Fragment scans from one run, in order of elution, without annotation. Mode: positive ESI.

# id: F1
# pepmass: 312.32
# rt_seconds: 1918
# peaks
<97.1003, 1>
<256.2625, 1>
<283.2979, 1>
<312.3244, 100>
//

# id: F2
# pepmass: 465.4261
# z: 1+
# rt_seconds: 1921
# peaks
<95.0848, 20>
<97.1005, 17>
<109.1006, 49>
<111.0798, 13>
<111.1162, 20>
<123.1163, 36>
<125.1319, 9>
<137.1319, 20>
<139.1112, 10>
<149.1318, 11>
<151.1475, 37>
<163.1474, 13>
<165.1629, 10>
<177.1633, 9>
<191.1786, 13>
<205.1943, 8>
<429.4068, 16>
<447.4180, 100>
//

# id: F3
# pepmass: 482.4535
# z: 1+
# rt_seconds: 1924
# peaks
<255.0909, 7>
<283.1701, 8>
<339.3129, 5>
<353.2180, 5>
<409.4096, 4>
<419.4916, 4>
<422.4221, 6>
<423.3372, 6>
<424.4641, 5>
<425.3574, 6>
<427.1225, 51>
<436.4061, 6>
<437.3921, 10>
<446.4536, 6>
<447.3748, 19>
<450.4205, 5>
<464.4185, 75>
<465.3792, 100>
//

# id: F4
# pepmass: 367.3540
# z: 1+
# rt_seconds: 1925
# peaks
<123.1279, 7>
<137.1237, 5>
<165.1331, 5>
<191.1989, 3>
<205.2425, 3>
<225.2158, 3>
<241.1983, 2>
<251.2870, 3>
<269.2508, 2>
<283.2876, 3>
<293.3621, 4>
<307.3565, 3>
<311.2707, 14>
<331.3457, 16>
<335.3952, 3>
<339.4070, 3>
<349.3488, 100>
<350.2907, 5>
//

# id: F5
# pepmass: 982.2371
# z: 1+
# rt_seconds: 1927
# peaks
<339.9588, 11>
<580.2053, 4>
<608.1990, 100>
<626.1874, 32>
<964.2355, 2>
<965.1879, 7>
//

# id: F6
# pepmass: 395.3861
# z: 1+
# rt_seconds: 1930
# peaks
<95.0848, 50>
<97.1004, 54>
<109.1005, 100>
<111.1161, 54>
<121.1006, 14>
<123.1162, 82>
<125.1318, 15>
<127.1110, 17>
<135.1161, 14>
<137.1318, 45>
<149.1317, 26>
<151.1474, 70>
<163.1475, 11>
<165.1630, 22>
<177.1628, 9>
<179.1787, 9>
<191.1786, 20>
<193.1944, 11>
//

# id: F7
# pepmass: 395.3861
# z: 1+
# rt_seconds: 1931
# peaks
<95.1035, 11>
<97.1024, 8>
<109.0866, 23>
<111.1297, 9>
<123.1481, 17>
<137.1339, 15>
<151.1339, 39>
<165.1206, 18>
<179.1778, 10>
<191.1589, 12>
<193.1831, 17>
<233.1721, 10>
<235.2872, 7>
<335.2703, 11>
<339.1707, 11>
<351.3904, 13>
<359.3754, 27>
<377.3876, 100>
//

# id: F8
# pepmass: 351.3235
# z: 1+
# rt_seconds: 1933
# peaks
<95.0848, 56>
<97.1005, 35>
<109.1006, 73>
<111.1162, 31>
<113.0590, 35>
<123.1163, 79>
<137.0956, 24>
<137.1319, 100>
<141.0905, 26>
<151.1475, 48>
<165.1266, 27>
<165.1631, 30>
<179.1421, 22>
<179.1787, 24>
<183.1372, 70>
<249.2203, 23>
<333.3136, 56>
<351.3212, 82>
//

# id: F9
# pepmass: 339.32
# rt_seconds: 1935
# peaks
<81.0833, 6>
<95.1228, 4>
<111.1183, 4>
<123.1218, 5>
<135.1477, 6>
<137.1219, 6>
<151.1648, 5>
<165.0984, 5>
<193.2369, 3>
<225.1685, 4>
<255.0632, 5>
<265.2210, 6>
<269.2956, 3>
<283.3221, 20>
<303.2671, 21>
<304.1994, 5>
<311.3203, 4>
<321.2798, 100>
//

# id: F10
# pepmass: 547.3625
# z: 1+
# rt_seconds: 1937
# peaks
<363.3413, 4>
<419.4332, 3>
<473.2758, 5>
<474.6622, 3>
<475.4218, 4>
<487.4482, 7>
<489.5175, 11>
<490.5694, 2>
<491.3354, 12>
<501.5728, 4>
<511.5830, 4>
<528.4899, 5>
<529.5065, 48>
<530.4423, 100>
//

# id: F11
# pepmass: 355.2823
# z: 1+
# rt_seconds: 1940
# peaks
<155.1754, 8>
<170.1970, 8>
<229.1212, 7>
<233.1836, 18>
<242.2825, 36>
<243.1521, 32>
<267.1972, 12>
<271.1953, 6>
<281.2612, 17>
<285.3132, 9>
<295.2321, 11>
<299.1437, 60>
<300.2003, 6>
<309.3678, 22>
<327.4068, 67>
<336.3661, 7>
<337.3185, 100>
<338.3063, 20>
//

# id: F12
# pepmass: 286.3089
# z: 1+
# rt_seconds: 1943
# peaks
<61.9441, 4>
<155.0593, 4>
<170.1866, 3>
<174.1277, 3>
<177.0254, 8>
<201.2262, 6>
<202.0997, 4>
<211.1902, 4>
<212.2196, 4>
<215.1629, 6>
<225.2501, 4>
<230.2133, 4>
<230.8909, 8>
<233.1880, 4>
<244.3055, 4>
<259.1888, 3>
<269.1892, 100>
<269.7966, 7>
//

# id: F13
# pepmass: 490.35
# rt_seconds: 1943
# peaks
<252.1651, 2>
<321.1242, 6>
<322.1267, 8>
<377.1862, 39>
<378.1891, 100>
<433.2478, 8>
<434.2514, 57>
//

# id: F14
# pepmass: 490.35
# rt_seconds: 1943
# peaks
<377.1815, 3>
<378.2613, 8>
<433.3103, 20>
<434.2661, 100>
<434.9180, 4>
<455.3174, 2>
<472.6766, 8>
<473.3820, 33>
//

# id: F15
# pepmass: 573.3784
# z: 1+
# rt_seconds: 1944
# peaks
<270.2750, 5>
<286.2784, 8>
<363.3632, 3>
<447.2296, 3>
<461.3430, 3>
<499.1512, 5>
<513.5699, 4>
<515.4153, 14>
<516.5399, 4>
<517.3523, 6>
<529.3902, 3>
<531.3164, 4>
<537.5650, 3>
<538.3904, 3>
<554.5046, 10>
<555.4119, 100>
<556.4013, 11>
<564.0800, 3>
//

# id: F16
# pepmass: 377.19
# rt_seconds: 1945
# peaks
<265.0614, 19>
<321.1237, 80>
<377.1866, 100>
//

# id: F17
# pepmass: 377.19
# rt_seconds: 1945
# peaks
<123.0495, 3>
<265.1656, 4>
<293.2075, 3>
<319.3122, 3>
<321.1075, 100>
<322.0721, 3>
<359.3295, 18>
//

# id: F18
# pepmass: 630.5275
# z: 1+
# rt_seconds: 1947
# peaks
<270.3148, 3>
<363.1996, 2>
<364.3752, 2>
<475.4070, 8>
<476.4247, 14>
<477.4486, 3>
<518.3922, 100>
<519.4149, 31>
<612.4500, 3>
<613.4225, 3>
<615.5359, 3>
//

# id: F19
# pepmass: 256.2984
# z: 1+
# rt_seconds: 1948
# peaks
<123.1070, 4>
<133.0356, 5>
<137.1597, 11>
<143.0226, 3>
<151.1118, 5>
<169.2146, 3>
<179.1725, 3>
<196.0970, 14>
<200.1316, 3>
<201.2363, 10>
<203.1401, 36>
<220.2663, 3>
<221.1707, 87>
<238.1937, 43>
<239.2386, 100>
//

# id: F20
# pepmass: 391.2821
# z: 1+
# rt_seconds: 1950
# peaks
<113.1238, 33>
<149.0598, 100>
<167.0226, 20>
<261.1502, 16>
<279.1452, 89>
<333.3447, 3>
<373.4208, 15>
//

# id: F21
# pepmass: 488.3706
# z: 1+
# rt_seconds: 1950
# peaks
<109.1005, 8>
<135.0798, 17>
<139.0753, 8>
<149.0955, 8>
<149.1317, 11>
<163.0746, 8>
<163.1476, 15>
<165.1631, 15>
<181.0851, 10>
<187.1472, 9>
<191.1423, 14>
<195.1372, 18>
<205.1579, 52>
<209.1527, 35>
<215.1423, 13>
<233.1525, 100>
<251.1631, 91>
<345.2047, 22>
//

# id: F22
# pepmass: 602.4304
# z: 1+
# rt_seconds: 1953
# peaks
<270.2974, 33>
<490.3321, 8>
<500.5253, 7>
<515.3608, 100>
<528.3871, 7>
<529.3735, 9>
<539.3889, 8>
<542.5216, 9>
<544.4498, 7>
<545.5289, 9>
<546.3897, 17>
<557.4266, 16>
<566.4498, 11>
<567.3969, 15>
<583.4172, 26>
<584.4828, 83>
<585.4537, 79>
<593.7002, 13>
//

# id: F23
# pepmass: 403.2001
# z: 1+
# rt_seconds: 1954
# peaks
<291.0788, 4>
<347.1441, 100>
<347.8076, 3>
<385.3364, 10>
//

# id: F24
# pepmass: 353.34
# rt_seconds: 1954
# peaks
<95.0848, 12>
<97.1004, 15>
<109.1005, 31>
<111.1162, 16>
<121.1006, 7>
<123.1162, 19>
<125.0954, 11>
<125.1318, 6>
<135.1160, 6>
<137.1318, 10>
<149.1317, 22>
<151.1474, 14>
<163.1473, 7>
<191.1786, 12>
<277.2874, 6>
<317.3190, 9>
<335.3299, 8>
<353.3376, 100>
//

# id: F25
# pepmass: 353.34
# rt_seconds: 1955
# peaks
<95.1061, 8>
<109.1286, 14>
<111.1413, 10>
<123.1344, 16>
<125.1082, 13>
<127.1452, 5>
<137.1384, 9>
<139.1353, 6>
<149.1453, 25>
<151.1401, 10>
<165.2129, 7>
<167.1411, 9>
<177.1565, 9>
<191.1436, 27>
<205.2175, 6>
<297.2596, 7>
<317.3638, 52>
<335.3596, 100>
//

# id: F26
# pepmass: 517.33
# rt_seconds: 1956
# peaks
<227.1996, 5>
<348.1424, 5>
<349.1452, 4>
<387.2066, 11>
<403.2017, 7>
<404.2048, 45>
<405.2082, 80>
<443.2684, 13>
<460.2673, 24>
<461.2713, 100>
<499.3317, 2>
<517.3359, 43>
//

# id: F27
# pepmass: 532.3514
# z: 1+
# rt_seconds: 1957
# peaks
<95.0860, 3>
<123.1156, 4>
<213.0315, 6>
<269.0937, 4>
<292.2016, 10>
<293.2047, 16>
<307.1084, 5>
<308.1106, 7>
<363.1668, 17>
<364.1450, 27>
<378.1881, 7>
<419.1943, 38>
<420.1982, 100>
<434.2554, 4>
<475.2507, 5>
<476.2580, 33>
<513.4182, 8>
<514.4132, 7>
//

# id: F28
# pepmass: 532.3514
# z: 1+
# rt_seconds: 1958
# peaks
<377.3895, 4>
<418.9866, 5>
<420.2223, 11>
<458.5313, 2>
<474.4405, 4>
<475.3161, 20>
<476.2744, 100>
<476.9782, 3>
<487.4965, 3>
<490.3823, 2>
<497.4011, 3>
<513.5782, 3>
<514.4269, 39>
<515.4066, 18>
<517.5004, 2>
//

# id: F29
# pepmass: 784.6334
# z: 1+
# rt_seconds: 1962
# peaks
<184.0728, 4>
<256.2987, 4>
<270.3145, 100>
<347.1392, 4>
<403.2015, 38>
<459.2640, 33>
<515.3260, 9>
//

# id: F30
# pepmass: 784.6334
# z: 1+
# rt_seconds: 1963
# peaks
<270.3172, 33>
<459.2640, 11>
<515.2908, 100>
<515.8922, 3>
//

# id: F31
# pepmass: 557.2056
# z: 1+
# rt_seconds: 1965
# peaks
<183.1580, 11>
<339.9859, 11>
<501.3400, 20>
<538.4576, 4>
<540.0830, 100>
//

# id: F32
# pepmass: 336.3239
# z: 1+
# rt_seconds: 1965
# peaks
<95.0849, 16>
<97.1005, 13>
<109.1006, 16>
<111.1162, 9>
<114.0908, 7>
<121.1006, 8>
<123.1163, 13>
<128.1065, 9>
<135.1164, 11>
<137.1319, 8>
<142.1221, 8>
<149.1320, 9>
<156.1376, 7>
<163.1475, 6>
<240.2313, 7>
<301.2878, 49>
<319.2981, 96>
<336.3246, 100>
//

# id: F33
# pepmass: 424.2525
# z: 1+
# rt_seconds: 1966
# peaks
<284.3017, 5>
<312.3040, 3>
<324.2682, 6>
<340.3541, 3>
<364.4389, 6>
<365.2740, 5>
<366.4079, 3>
<368.2581, 8>
<369.3217, 5>
<377.4141, 4>
<378.3842, 23>
<388.4130, 4>
<389.4057, 3>
<392.3806, 4>
<396.2836, 4>
<406.3834, 100>
<407.4258, 15>
<409.4201, 7>
//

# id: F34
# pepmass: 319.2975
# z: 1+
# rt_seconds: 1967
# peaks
<95.0848, 38>
<97.1004, 5>
<107.0849, 5>
<109.1005, 35>
<121.1006, 9>
<123.1162, 24>
<133.1005, 4>
<135.1163, 10>
<137.1319, 13>
<147.1162, 4>
<149.1318, 5>
<151.1474, 9>
<161.1317, 4>
<163.1473, 3>
<165.1629, 5>
<175.1472, 3>
<301.2878, 19>
<319.2975, 100>
//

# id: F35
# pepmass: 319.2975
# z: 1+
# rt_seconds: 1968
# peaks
<109.0950, 13>
<121.0852, 7>
<123.1093, 16>
<137.0922, 12>
<149.1866, 6>
<151.1567, 11>
<163.1938, 5>
<179.1855, 6>
<193.1152, 6>
<207.2414, 6>
<219.2312, 5>
<221.2026, 6>
<235.2871, 8>
<249.2276, 7>
<263.2338, 8>
<301.2822, 100>
<302.3130, 6>
<319.3023, 38>
//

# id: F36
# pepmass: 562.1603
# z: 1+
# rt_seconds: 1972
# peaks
<270.2585, 7>
<361.3617, 8>
<445.3019, 7>
<447.3440, 6>
<450.3922, 8>
<475.3662, 6>
<476.4049, 20>
<501.5413, 20>
<502.5851, 16>
<503.4989, 18>
<504.5061, 14>
<505.5654, 14>
<515.8112, 8>
<516.5366, 17>
<517.4719, 43>
<543.5550, 60>
<544.4874, 100>
<545.4307, 19>
//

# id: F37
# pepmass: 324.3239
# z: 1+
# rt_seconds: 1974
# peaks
<95.0847, 4>
<97.1005, 3>
<109.1006, 3>
<111.1161, 2>
<121.1005, 2>
<123.1161, 3>
<125.1319, 1>
<135.0795, 2>
<135.1162, 2>
<137.1312, 1>
<139.1108, 1>
<149.1318, 2>
<163.1474, 1>
<282.3141, 2>
<283.3188, 1>
<289.2868, 2>
<307.2977, 14>
<324.3245, 100>
//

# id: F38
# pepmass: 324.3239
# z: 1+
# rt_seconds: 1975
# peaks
<97.1010, 7>
<109.1168, 7>
<123.1272, 9>
<135.1337, 7>
<149.1200, 6>
<163.1639, 5>
<227.1401, 6>
<255.2336, 6>
<257.2659, 23>
<267.2726, 6>
<269.2234, 11>
<280.1802, 5>
<283.2864, 10>
<289.3011, 38>
<290.3485, 5>
<293.3448, 10>
<307.3129, 100>
<308.3058, 12>
//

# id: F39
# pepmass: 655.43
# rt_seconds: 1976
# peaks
<328.3706, 7>
<385.2466, 3>
<529.4974, 2>
<567.4974, 2>
<595.4578, 3>
<597.5991, 4>
<599.2966, 6>
<637.7318, 29>
<638.3536, 100>
//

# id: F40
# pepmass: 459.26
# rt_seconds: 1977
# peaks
<149.1024, 3>
<191.2161, 3>
<249.1237, 3>
<272.1944, 4>
<291.2510, 12>
<328.4040, 5>
<333.2435, 5>
<339.3446, 5>
<347.3239, 5>
<366.4292, 7>
<402.4055, 7>
<403.2553, 100>
<413.4388, 6>
<417.5078, 4>
<423.4572, 4>
<427.4283, 4>
<441.3251, 55>
<442.2950, 14>
//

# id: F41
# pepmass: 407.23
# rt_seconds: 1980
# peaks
<109.1219, 8>
<111.0735, 6>
<123.1261, 15>
<137.1802, 7>
<151.1852, 10>
<165.1994, 10>
<182.9914, 20>
<247.2488, 4>
<265.2418, 4>
<276.9968, 8>
<295.0890, 67>
<305.2240, 4>
<323.3597, 4>
<351.2843, 12>
<365.3741, 4>
<371.4143, 9>
<388.3620, 10>
<389.4053, 100>
//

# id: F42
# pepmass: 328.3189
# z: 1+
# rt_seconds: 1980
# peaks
<270.3140, 1>
<280.2986, 5>
<298.3090, 53>
<310.3093, 2>
<311.2929, 5>
<328.3197, 100>
//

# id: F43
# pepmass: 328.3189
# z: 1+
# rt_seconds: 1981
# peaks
<267.2582, 2>
<280.3329, 5>
<298.3058, 100>
<299.1863, 3>
<300.3579, 5>
<310.3524, 27>
<311.3158, 48>
//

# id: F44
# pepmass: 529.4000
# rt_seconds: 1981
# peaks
<267.1133, 6>
<361.1549, 7>
<417.2171, 95>
<455.2688, 3>
<473.2793, 100>
//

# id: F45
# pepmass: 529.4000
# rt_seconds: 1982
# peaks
<292.1003, 3>
<417.1589, 7>
<473.2345, 100>
<473.8515, 4>
<511.3766, 12>
<512.4232, 10>
//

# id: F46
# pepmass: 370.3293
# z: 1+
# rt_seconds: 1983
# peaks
<95.0622, 3>
<109.0817, 2>
<123.1134, 3>
<310.3209, 4>
<323.3806, 6>
<324.3568, 6>
<328.3440, 8>
<334.3535, 19>
<335.3442, 4>
<340.4190, 5>
<352.3865, 100>
<353.3680, 12>
//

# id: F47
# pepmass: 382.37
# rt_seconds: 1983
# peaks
<116.0701, 4>
<322.3453, 2>
<323.3294, 13>
<354.3716, 87>
<364.3512, 6>
<382.3666, 100>
//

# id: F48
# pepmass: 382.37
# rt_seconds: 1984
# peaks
<116.0917, 7>
<123.1661, 3>
<137.1555, 2>
<256.2851, 3>
<267.3035, 3>
<280.2383, 2>
<284.2512, 9>
<296.3539, 3>
<326.3675, 10>
<327.2913, 4>
<346.3067, 5>
<347.4317, 6>
<350.3756, 4>
<352.4072, 4>
<363.8245, 5>
<364.4325, 100>
<365.3831, 14>
//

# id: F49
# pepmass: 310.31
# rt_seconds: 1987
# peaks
<71.0965, 4>
<109.1314, 4>
<111.1267, 15>
<170.2221, 23>
<184.1924, 46>
<198.2280, 55>
<212.1955, 72>
<226.2314, 92>
<240.2603, 100>
<252.2721, 5>
<254.3119, 98>
<255.2093, 5>
<268.3157, 21>
<274.2844, 4>
<278.2246, 4>
<283.2989, 3>
<292.3530, 47>
<293.2665, 49>
//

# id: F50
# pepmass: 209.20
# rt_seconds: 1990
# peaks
<100.1114, 13>
<135.1162, 1>
<139.1224, 5>
<149.0228, 2>
<152.1427, 1>
<153.1381, 2>
<166.1582, 1>
<182.1896, 7>
<209.2003, 100>
//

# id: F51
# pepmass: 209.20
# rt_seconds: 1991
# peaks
<149.0620, 94>
<151.1945, 4>
<153.1876, 5>
<167.0147, 51>
<173.1972, 2>
<191.0616, 100>
//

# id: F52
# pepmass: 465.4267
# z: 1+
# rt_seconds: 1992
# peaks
<95.0848, 23>
<97.1004, 18>
<109.1005, 49>
<111.0797, 12>
<111.1161, 20>
<121.1004, 10>
<123.1162, 38>
<125.1318, 9>
<137.1318, 21>
<139.1112, 9>
<149.1318, 10>
<151.1474, 38>
<163.1472, 15>
<165.1631, 10>
<177.1631, 9>
<191.1787, 13>
<429.4070, 18>
<447.4178, 100>
//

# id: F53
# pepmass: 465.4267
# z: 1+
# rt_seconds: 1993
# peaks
<151.1449, 4>
<419.4738, 4>
<429.4284, 13>
<447.4506, 100>
<448.4239, 2>
<465.4294, 10>
//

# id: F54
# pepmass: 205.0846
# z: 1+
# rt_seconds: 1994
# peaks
<102.0184, 20>
<109.1013, 29>
<121.1001, 40>
<135.0796, 61>
<135.1164, 50>
<138.1333, 24>
<141.9509, 21>
<149.1324, 62>
<162.8713, 25>
<163.1120, 28>
<175.9200, 23>
<177.1266, 35>
<181.7821, 20>
<202.8789, 23>
<205.0865, 100>
//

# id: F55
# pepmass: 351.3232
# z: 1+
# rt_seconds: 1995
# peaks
<95.0848, 70>
<97.1005, 41>
<109.1005, 92>
<111.1162, 40>
<113.0590, 36>
<123.1162, 92>
<137.1318, 100>
<141.0905, 31>
<151.1475, 52>
<165.1266, 31>
<165.1629, 34>
<179.1422, 31>
<179.1786, 32>
<183.1372, 78>
<249.2202, 26>
<315.3033, 26>
<333.3136, 66>
<351.3222, 87>
//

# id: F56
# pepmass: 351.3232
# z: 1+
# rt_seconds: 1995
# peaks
<123.1321, 7>
<137.1305, 6>
<151.1396, 7>
<165.1828, 8>
<183.1794, 8>
<197.1896, 8>
<207.2346, 14>
<221.2281, 8>
<225.2078, 9>
<239.2296, 10>
<249.2625, 7>
<253.2395, 11>
<267.2694, 16>
<281.2684, 9>
<295.2478, 7>
<305.3734, 13>
<315.3427, 14>
<333.3541, 100>
//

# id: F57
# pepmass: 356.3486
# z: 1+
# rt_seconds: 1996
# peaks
<95.0850, 5>
<97.1004, 5>
<109.1007, 5>
<184.2043, 4>
<270.3153, 6>
<282.2780, 7>
<282.3139, 11>
<284.3295, 14>
<295.2978, 7>
<296.3297, 10>
<308.3311, 4>
<310.3445, 9>
<314.3397, 11>
<326.3399, 18>
<328.3548, 8>
<338.3401, 67>
<339.3236, 22>
<356.3518, 100>
//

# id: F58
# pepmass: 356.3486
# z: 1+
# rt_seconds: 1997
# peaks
<243.2727, 3>
<270.2971, 3>
<282.2622, 9>
<296.2842, 7>
<300.3152, 3>
<310.2848, 4>
<314.3198, 5>
<328.3667, 6>
<338.3196, 100>
<339.3230, 55>
<356.3460, 83>
//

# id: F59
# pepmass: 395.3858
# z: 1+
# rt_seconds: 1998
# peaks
<95.0848, 47>
<97.1005, 68>
<109.1005, 100>
<111.1162, 73>
<123.1162, 89>
<125.1318, 25>
<127.1112, 24>
<135.1163, 15>
<137.1318, 58>
<149.1318, 29>
<151.1474, 88>
<163.1473, 15>
<165.1630, 33>
<191.1786, 35>
<193.1941, 16>
<233.2254, 15>
<377.3770, 21>
<395.3840, 37>
//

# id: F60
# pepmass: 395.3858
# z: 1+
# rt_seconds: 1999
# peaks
<95.1137, 6>
<109.0988, 14>
<123.1476, 12>
<125.1444, 8>
<137.1503, 10>
<151.1486, 22>
<165.1200, 10>
<179.2219, 6>
<191.2283, 10>
<207.2031, 6>
<293.1982, 5>
<335.3605, 9>
<339.3531, 6>
<351.3970, 10>
<354.4023, 5>
<377.3877, 100>
<378.2941, 5>
<395.3894, 18>
//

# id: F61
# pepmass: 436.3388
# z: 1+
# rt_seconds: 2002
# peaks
<378.3260, 2>
<391.2425, 100>
<418.4014, 11>
<419.4038, 3>
//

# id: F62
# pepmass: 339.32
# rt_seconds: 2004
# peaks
<123.1551, 3>
<137.1314, 4>
<149.1732, 2>
<177.1509, 2>
<179.1888, 3>
<191.1639, 2>
<199.2493, 3>
<213.2127, 4>
<219.2009, 3>
<241.2337, 4>
<267.2708, 2>
<269.3303, 4>
<283.2715, 11>
<293.1950, 2>
<303.3458, 24>
<304.3680, 2>
<321.3223, 100>
<322.3061, 7>
//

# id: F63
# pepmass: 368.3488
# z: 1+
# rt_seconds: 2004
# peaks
<95.0849, 3>
<97.1005, 2>
<109.1005, 2>
<111.1161, 2>
<112.0751, 1>
<123.1161, 3>
<256.2982, 2>
<270.3147, 2>
<282.3141, 9>
<298.3086, 23>
<310.3088, 9>
<311.2945, 2>
<322.3447, 3>
<323.3303, 6>
<326.3405, 7>
<340.3554, 7>
<350.3396, 27>
<368.3538, 100>
//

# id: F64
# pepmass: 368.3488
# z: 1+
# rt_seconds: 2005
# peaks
<111.1364, 2>
<284.3027, 2>
<298.3072, 17>
<310.3145, 11>
<311.2339, 3>
<326.2934, 6>
<340.3686, 30>
<350.3473, 100>
<351.3257, 8>
//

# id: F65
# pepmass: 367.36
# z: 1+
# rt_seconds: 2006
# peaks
<95.0746, 5>
<111.0965, 6>
<123.1188, 12>
<125.1267, 4>
<137.1066, 9>
<181.2227, 5>
<191.2200, 4>
<205.1986, 5>
<255.2264, 4>
<269.3288, 4>
<283.2401, 4>
<297.3254, 4>
<309.2869, 12>
<311.1609, 13>
<331.3522, 15>
<339.2519, 6>
<349.3613, 100>
<350.3828, 5>
//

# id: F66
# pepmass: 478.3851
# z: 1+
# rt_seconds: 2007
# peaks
<123.1494, 5>
<151.1490, 6>
<300.3687, 17>
<338.2704, 5>
<349.2682, 6>
<364.3315, 4>
<365.3142, 5>
<391.2389, 7>
<420.4090, 5>
<421.2964, 6>
<422.3009, 7>
<423.2271, 10>
<433.4399, 7>
<442.3593, 9>
<443.2808, 5>
<459.4691, 20>
<460.4399, 98>
<461.3348, 100>
//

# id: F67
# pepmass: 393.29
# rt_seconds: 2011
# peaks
<109.0935, 11>
<113.0924, 13>
<114.1145, 10>
<123.1466, 9>
<149.0279, 36>
<150.0474, 29>
<151.0686, 30>
<165.2058, 8>
<167.0515, 7>
<279.1968, 8>
<280.1861, 27>
<281.2061, 38>
<335.3569, 59>
<337.2375, 8>
<351.3959, 9>
<357.3413, 13>
<375.3606, 100>
<376.2780, 84>
//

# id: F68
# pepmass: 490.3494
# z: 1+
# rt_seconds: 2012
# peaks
<151.1296, 6>
<273.1688, 7>
<329.1948, 12>
<378.3283, 4>
<432.5180, 3>
<433.4319, 2>
<434.3025, 4>
<455.3198, 12>
<472.3810, 37>
<473.3090, 100>
<474.4067, 5>
//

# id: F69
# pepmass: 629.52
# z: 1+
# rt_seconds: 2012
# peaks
<140.1063, 5>
<156.1377, 4>
<363.2722, 21>
<364.2800, 12>
<389.2876, 8>
<390.2956, 3>
<429.3198, 2>
<445.3489, 2>
<475.3971, 42>
<476.4048, 89>
<501.4122, 14>
<502.4202, 2>
<518.4021, 100>
<556.4665, 2>
<558.4830, 11>
<559.4418, 2>
<615.5040, 8>
//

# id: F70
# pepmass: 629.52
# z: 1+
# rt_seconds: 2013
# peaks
<363.2579, 5>
<364.2726, 4>
<431.3298, 18>
<461.3329, 4>
<475.4001, 16>
<476.4107, 20>
<487.4089, 6>
<501.4090, 3>
<517.4114, 88>
<518.3856, 100>
<543.3878, 15>
<558.5322, 3>
<599.5457, 2>
<611.4889, 4>
<612.4086, 4>
<615.4950, 4>
//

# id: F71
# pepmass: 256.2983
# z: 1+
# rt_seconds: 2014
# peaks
<111.1239, 5>
<121.1430, 4>
<123.1044, 8>
<137.1390, 7>
<196.1925, 27>
<201.0110, 12>
<203.2166, 39>
<221.2725, 70>
<239.1697, 100>
//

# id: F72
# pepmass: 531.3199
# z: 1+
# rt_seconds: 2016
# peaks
<209.1275, 3>
<213.0302, 4>
<269.0927, 3>
<292.2007, 30>
<293.2045, 5>
<307.0742, 2>
<307.1076, 5>
<363.1643, 28>
<419.1962, 100>
<447.3532, 2>
<456.3563, 4>
<475.2579, 32>
<512.4186, 11>
<513.4211, 4>
<516.4019, 4>
//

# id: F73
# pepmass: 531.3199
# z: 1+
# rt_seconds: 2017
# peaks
<419.2064, 9>
<475.2431, 100>
<513.4406, 9>
//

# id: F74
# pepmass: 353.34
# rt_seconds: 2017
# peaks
<95.0847, 13>
<97.1004, 17>
<107.0849, 6>
<109.1005, 36>
<111.1161, 16>
<121.1005, 8>
<123.1161, 19>
<125.0954, 14>
<125.1317, 8>
<135.1162, 6>
<137.1317, 11>
<149.1317, 23>
<151.1472, 17>
<167.1425, 6>
<191.1784, 12>
<317.3183, 11>
<335.3298, 11>
<353.3365, 100>
//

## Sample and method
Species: Homo sapiens
Instrument: LTQ Orbitrap Velos
This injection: extract: MPLEx chloroform phase (lipids); time: 48 h; method: lipidomics, positive mode, HSS T3 column, LTQ Orbitrap Velos; material: primary human microvascular endothelial cells; treatment: icMERS-CoV infection
Study: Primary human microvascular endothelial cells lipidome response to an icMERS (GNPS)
